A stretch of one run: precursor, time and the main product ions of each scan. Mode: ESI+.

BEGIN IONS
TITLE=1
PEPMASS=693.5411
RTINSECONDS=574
115.1118 51
117.0908 32
173.1539 100
174.1578 20
175.1319 32
185.1341 14
214.1553 25
231.1954 49
233.1757 40
241.2005 16
243.1764 29
269.7184 51
270.2217 21
272.1967 31
289.2376 24
298.7420 44
327.7607 22
330.2347 16
347.2794 20
356.7808 17
685.0219 26
693.5319 76
END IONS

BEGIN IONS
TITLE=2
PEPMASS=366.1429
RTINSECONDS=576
145.0275 9
179.1008 11
243.0933 15
280.1428 9
347.3100 10
366.1378 100
END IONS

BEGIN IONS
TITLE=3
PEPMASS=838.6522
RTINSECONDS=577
115.1079 43
116.1155 44
118.0970 41
146.1071 46
173.1562 80
229.0838 39
231.1965 100
233.1756 59
255.1629 44
309.2853 54
327.7523 43
389.2041 43
409.2556 44
487.3135 39
609.4165 39
612.1024 39
615.4948 87
621.5236 43
662.4429 39
704.6164 54
738.5120 44
836.6365 41
END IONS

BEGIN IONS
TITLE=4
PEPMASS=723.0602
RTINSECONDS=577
115.1161 14
173.1538 23
204.1656 14
233.1713 17
242.1841 14
273.1903 14
417.3064 14
467.3160 14
502.7952 15
609.4094 14
641.5225 15
709.5245 14
714.0278 18
714.5381 19
715.5291 21
720.5394 25
720.6238 24
720.9299 18
721.2230 26
721.3214 18
721.5551 19
723.0499 100
END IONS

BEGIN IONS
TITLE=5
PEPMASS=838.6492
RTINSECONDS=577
115.0766 28
115.1116 73
117.0910 84
118.0926 26
133.0867 30
159.1389 24
173.1509 100
184.1216 29
190.1703 24
233.1703 40
285.1934 24
371.2501 27
485.0028 26
539.4200 37
570.3693 24
689.0784 24
704.6271 24
830.6212 24
834.6198 26
835.1138 23
836.5796 42
837.0914 49
END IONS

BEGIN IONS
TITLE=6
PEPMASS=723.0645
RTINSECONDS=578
108.0819 7
115.1135 12
117.0916 15
119.0993 9
173.1544 12
174.1596 7
175.1307 12
185.1426 8
214.1654 8
283.2667 8
445.8424 8
516.3891 7
641.5020 9
714.0341 8
714.8830 9
715.0319 12
715.1913 7
716.5319 7
720.6217 8
720.8760 8
721.2465 8
723.0547 100
END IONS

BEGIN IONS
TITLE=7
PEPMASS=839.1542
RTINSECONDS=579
115.1134 100
117.0919 97
133.0828 33
173.1551 83
174.1540 33
175.1347 38
176.1304 43
217.1287 35
233.1751 75
234.1888 43
235.1657 35
292.2230 38
445.3123 40
447.2835 38
480.4030 33
496.3471 35
704.6075 52
830.0822 35
836.2341 37
836.2744 37
836.6423 38
837.1492 52
END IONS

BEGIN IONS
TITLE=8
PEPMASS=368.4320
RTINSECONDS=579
161.1314 7
163.1541 5
268.2650 5
325.1654 6
366.1368 47
368.4265 100
END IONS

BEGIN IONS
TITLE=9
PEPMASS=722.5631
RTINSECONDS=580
115.1115 6
117.0892 4
157.1198 3
173.1543 10
174.1555 3
175.1311 4
203.1696 3
224.1780 3
231.1928 4
233.1777 4
291.2170 4
356.7734 3
607.3837 3
609.0873 4
679.9907 3
714.0437 6
714.5450 3
718.8568 3
720.5319 4
720.6325 3
721.0223 3
722.5536 100
END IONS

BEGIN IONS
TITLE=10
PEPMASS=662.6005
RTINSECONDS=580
101.0487 11
133.0851 12
143.1064 9
173.1501 9
186.1341 11
213.1657 9
227.1999 45
244.1806 11
255.2283 19
263.2543 11
269.7226 15
270.2269 15
281.2451 10
283.2621 100
284.2633 48
319.1420 10
577.4769 10
608.7446 28
609.7723 10
620.7547 11
645.5551 11
662.5931 92
END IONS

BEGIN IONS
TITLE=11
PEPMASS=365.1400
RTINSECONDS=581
123.9450 2
129.9887 2
179.0954 3
192.9495 3
224.1156 3
243.0959 2
365.1357 100
END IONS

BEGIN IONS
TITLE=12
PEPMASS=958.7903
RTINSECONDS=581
153.1273 32
156.9818 28
173.1551 28
244.1808 35
261.2197 30
289.2275 28
321.2367 100
323.2492 43
337.2844 62
339.2835 53
367.2631 30
657.5087 64
658.5042 38
659.5207 66
660.5213 62
727.0227 28
783.5540 32
901.6127 47
902.1402 32
903.1236 32
955.7540 38
956.2140 45
END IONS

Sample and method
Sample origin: Homo sapiens
Acquired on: maXis
Preparation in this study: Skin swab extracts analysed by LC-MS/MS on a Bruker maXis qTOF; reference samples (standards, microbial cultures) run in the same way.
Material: skin swab
Data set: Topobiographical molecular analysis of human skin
